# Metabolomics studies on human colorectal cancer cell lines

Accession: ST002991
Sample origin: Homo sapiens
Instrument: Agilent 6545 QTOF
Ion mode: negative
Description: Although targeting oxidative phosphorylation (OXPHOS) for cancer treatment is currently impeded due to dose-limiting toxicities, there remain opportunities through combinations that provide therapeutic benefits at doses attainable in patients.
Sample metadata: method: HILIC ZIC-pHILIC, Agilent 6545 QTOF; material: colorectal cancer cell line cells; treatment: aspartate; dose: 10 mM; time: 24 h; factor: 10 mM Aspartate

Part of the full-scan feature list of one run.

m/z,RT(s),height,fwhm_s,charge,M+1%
242.103,917,2.0e3,47,-,-
391.907,918,2.8e3,25,-,-
156.947,918,5.3e3,33,-,-
346.990,918,2.2e3,18,-,-
136.951,919,8.2e3,45,-,-
311.187,919,3.3e3,26,-,-
252.033,919,3.3e3,34,-,-
294.901,919,3.1e3,35,-,-
233.039,920,3.0e3,46,-,-
293.891,920,2.4e3,36,-,-
111.005,920,2.4e3,8,-,-
336.921,920,2.3e3,9,-,-
353.079,920,6.3e3,36,-,-
155.962,920,3.2e3,39,-,-
127.040,921,3.4e3,26,-,-
190.998,921,2.3e3,135,-,-
139.999,921,2.1e3,39,-,-
391.092,921,2.1e3,103,-,-
315.928,921,2.0e3,35,-,-
268.019,921,2.0e3,7,-,-
155.947,922,6.7e3,41,-,-
127.026,922,6.4e3,25,-,-
337.925,922,5.3e3,37,-,-
344.999,922,3.0e3,46,-,-
92.026,922,2.0e3,44,-,-
560.899,922,5.9e3,15,-,-
194.906,922,3.1e3,92,-,-
113.024,922,3.0e3,20,-,-
111.001,922,2.7e3,54,-,-
365.001,922,2.5e3,16,-,-
188.939,923,5.5e3,48,-,-
269.013,923,5.5e3,14,-,-
353.100,923,3.2e3,30,-,-
231.004,923,3.1e3,34,-,-
269.033,923,2.6e3,16,-,-
127.948,923,2.0e3,77,-,-
361.030,923,2.0e3,5,-,-
325.046,924,2.0e3,45,-,-
283.029,926,3.8e3,29,-,-
242.051,926,2.3e3,16,-,-
89.025,927,6.9e3,26,-,-
87.020,927,4.3e3,26,-,-
191.017,927,3.0e3,159,-,-
416.111,927,2.3e3,18,-,-
89.036,928,3.9e3,28,-,-
544.991,928,2.2e3,4,-,-
245.918,928,2.1e3,49,-,-
216.038,928,3.7e3,4,-,-
235.007,928,3.1e3,91,-,-
191.063,929,2.8e3,14,-,-
179.034,929,2.5e3,21,-,-
290.087,930,2.9e3,20,-,-
259.920,930,2.1e3,7,-,-
120.053,930,5.5e3,25,-,-
326.031,930,3.8e3,52,-,-
603.988,930,2.3e3,5,-,-
179.055,932,9.1e3,20,-,-
435.104,932,5.3e3,8,-,-
444.994,932,2.6e3,11,-,-
331.000,932,2.4e3,16,-,-
87.009,932,4.9e3,24,-,-
179.072,932,3.9e3,24,-,-
283.049,932,2.4e3,22,-,-
235.008,934,3.0e3,8,-,-
361.006,935,3.6e3,26,-,-
176.826,935,2.4e3,23,-,-
112.016,936,2.7e3,99,-,-
483.731,936,2.4e3,26,-,-
189.038,936,2.1e3,17,-,-
174.828,936,5.8e3,36,-,-
268.920,936,2.9e3,7,-,-
426.080,936,2.0e3,22,-,-
216.036,937,6.0e3,18,-,-
412.072,937,2.8e3,17,-,-
281.002,938,2.9e3,32,-,-
382.571,938,2.0e3,16,-,-
312.907,939,5.9e3,24,-,-
211.949,939,3.9e3,33,-,-
289.927,939,2.9e3,12,-,-
346.892,939,5.5e3,9,-,-
253.091,939,4.1e3,21,-,-
181.006,939,2.1e3,90,-,-
241.964,939,2.0e3,126,-,-
92.928,940,9.3e3,19,-,-
382.549,940,4.3e3,18,-,-
344.039,940,2.3e3,34,-,-
330.939,940,2.2e3,14,-,-
436.109,940,2.2e3,20,-,-
167.836,940,2.1e3,30,-,-
168.836,941,9.5e3,37,-,-
252.014,941,8.5e3,51,-,-
336.897,941,5.7e3,72,-,-
252.033,941,4.8e3,24,-,-
434.098,941,4.7e3,22,-,-
132.867,941,4.1e3,29,-,-
330.918,941,4.0e3,20,-,-
255.821,941,3.6e3,16,-,-
94.937,941,3.5e3,21,-,-
132.882,941,2.6e3,22,-,-
252.884,941,2.2e3,22,-,-
255.840,941,2.2e3,16,-,-
289.088,941,7.2e3,20,-,-
268.901,941,6.1e3,40,-,-
257.936,941,4.7e3,46,-,-
257.818,941,4.6e3,14,-,-
253.093,941,3.4e3,24,-,-
197.807,941,3.3e3,14,-,-
159.045,941,2.1e3,18,-,-
147.044,941,2.1e3,61,-,-
297.822,941,2.1e3,18,-,-
253.111,941,2.0e3,25,-,-
197.824,941,2.0e3,14,-,-
313.906,941,2.0e3,11,-,-
172.846,942,6.0e3,37,-,-
766.104,942,5.5e3,18,-,-
258.940,942,5.5e3,91,-,-
159.030,942,3.8e3,20,-,-
154.052,942,3.2e3,43,-,-
494.991,942,2.7e3,6,-,-
98.967,942,2.2e3,16,-,-
311.910,942,2.2e3,21,-,-
211.931,943,7.6e3,35,-,-
435.104,943,7.4e3,21,-,-
348.889,943,4.8e3,16,-,-
92.940,943,4.5e3,20,-,-
336.919,943,2.7e3,50,-,-
150.889,943,2.7e3,24,-,-
136.863,943,2.2e3,9,-,-
219.845,943,2.2e3,17,-,-
290.926,943,2.2e3,10,-,-
251.030,943,2.1e3,17,-,-
348.868,943,8.8e3,34,-,-
80.928,943,6.4e3,28,-,-
287.930,943,5.3e3,37,-,-
312.927,943,3.5e3,13,-,-
195.811,943,3.3e3,13,-,-
212.948,943,2.5e3,5,-,-
162.839,943,2.3e3,24,-,-
118.900,944,4.1e3,26,-,-
332.914,944,2.5e3,20,-,-
118.915,944,2.3e3,34,-,-
156.946,944,2.0e3,11,-,-
234.924,945,8.5e3,34,-,-
196.903,945,3.8e3,52,-,-
196.920,945,2.1e3,62,-,-
154.037,945,5.6e3,43,-,-
342.024,945,2.7e3,49,-,-
253.017,945,2.5e3,11,-,-
160.842,945,2.4e3,20,-,-
254.881,945,2.4e3,22,-,-
366.907,945,2.2e3,11,-,-
233.924,946,9.5e3,55,-,-
94.925,946,7.6e3,20,-,-
418.099,946,3.3e3,16,-,-
314.904,946,2.9e3,21,-,-
257.837,946,2.1e3,16,-,-
347.057,947,3.8e3,19,-,-
78.930,947,5.8e3,22,-,-
115.040,947,2.9e3,16,-,-
289.927,947,2.6e3,21,-,-
494.992,947,2.3e3,8,-,-
350.867,947,2.2e3,41,-,-
134.893,947,2.0e3,24,-,-
209.951,948,8.0e3,34,-,-
288.974,948,6.1e3,55,-,-
364.909,948,3.6e3,37,-,-
436.086,948,3.5e3,49,1,38
214.931,948,2.5e3,31,-,-
477.728,948,2.2e3,66,-,-
138.019,948,2.2e3,15,-,-
526.037,948,2.1e3,19,-,-
332.857,948,2.0e3,29,-,-
214.913,949,4.8e3,26,-,-
134.865,949,4.3e3,28,-,-
174.844,949,3.2e3,36,-,-
139.015,949,2.9e3,64,-,-
291.085,949,8.6e3,20,-,-
212.931,949,5.7e3,32,-,-
290.069,949,5.2e3,14,-,-
268.920,949,2.8e3,27,-,-
119.947,949,2.3e3,26,-,-
348.889,950,4.3e3,9,-,-
270.898,951,3.0e3,30,-,-
326.034,951,2.6e3,6,-,-
168.851,951,5.2e3,37,-,-
171.833,951,2.3e3,32,-,-
169.834,951,2.0e3,32,-,-
222.065,953,7.2e3,18,-,-
369.063,953,5.0e3,22,-,-
234.940,953,4.2e3,7,-,-
368.044,953,4.0e3,21,-,-
170.848,955,6.9e3,37,-,-
269.014,955,4.1e3,18,-,-
222.082,955,4.0e3,20,-,-
290.088,955,2.7e3,9,-,-
217.066,955,6.1e3,15,-,-
219.046,955,4.4e3,20,-,-
337.924,956,2.9e3,7,-,-
168.044,957,3.1e3,17,-,-
224.064,957,3.0e3,9,-,-
